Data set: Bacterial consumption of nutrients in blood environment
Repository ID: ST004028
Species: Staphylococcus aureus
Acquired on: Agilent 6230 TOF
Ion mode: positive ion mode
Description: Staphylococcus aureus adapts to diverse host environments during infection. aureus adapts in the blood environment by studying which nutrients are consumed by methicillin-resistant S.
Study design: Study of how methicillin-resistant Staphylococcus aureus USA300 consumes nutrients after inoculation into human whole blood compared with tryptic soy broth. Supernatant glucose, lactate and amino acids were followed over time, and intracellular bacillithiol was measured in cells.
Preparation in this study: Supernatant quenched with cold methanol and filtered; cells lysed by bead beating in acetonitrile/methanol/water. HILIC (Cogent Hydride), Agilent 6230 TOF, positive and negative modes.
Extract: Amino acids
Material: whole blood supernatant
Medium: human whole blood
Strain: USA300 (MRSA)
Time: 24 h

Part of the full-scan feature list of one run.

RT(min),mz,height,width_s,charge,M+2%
12.42,143.004,5.7e5,36,1,3
12.42,184.031,3.1e5,36,-,-
12.42,125.987,6.0e4,37,-,-
12.42,317.131,3.9e4,47,1,-
12.44,242.074,8.0e5,39,-,-
12.44,84.961,1.4e5,38,-,-
12.44,213.056,7.8e4,33,-,-
12.44,208.045,7.1e4,35,-,-
12.46,272.965,4.3e4,32,-,-
12.47,83.039,4.4e4,10,-,-
12.49,245.116,6.8e4,17,1,-
12.69,161.130,7.9e4,11,-,-
12.72,157.171,1.0e5,11,-,-
12.86,188.179,9.9e5,11,1,1
12.86,309.028,7.6e4,33,-,-
12.86,294.010,4.9e4,34,-,-
12.86,252.983,4.6e4,33,-,-
12.87,103.123,1.2e5,12,-,-
12.89,352.051,4.4e4,34,1,18
12.91,311.025,8.8e4,35,1,-
12.91,292.013,5.3e4,34,-,-
12.91,250.986,4.6e4,33,-,-
12.96,179.071,3.5e5,89,-,-
12.96,195.066,1.2e5,74,-,-
12.96,208.062,5.4e4,19,-,-
13.01,199.031,6.1e4,57,-,-
13.01,158.005,4.2e4,47,-,-
13.02,207.066,4.1e5,83,-,-
13.02,72.081,1.1e5,22,-,-
13.02,167.070,4.6e4,76,-,-
13.04,149.020,1.2e5,165,-,-
13.06,141.105,6.1e4,20,-,-
13.09,241.112,5.1e4,70,-,-
13.09,221.116,4.6e4,197,-,-
13.16,147.166,4.6e4,10,-,-
13.17,146.166,4.8e5,9,-,-
13.21,160.181,1.9e5,11,1,-
13.22,287.248,9.1e5,12,1,2
13.22,144.127,8.1e4,13,-,-
13.24,146.110,1.0e5,4,-,-
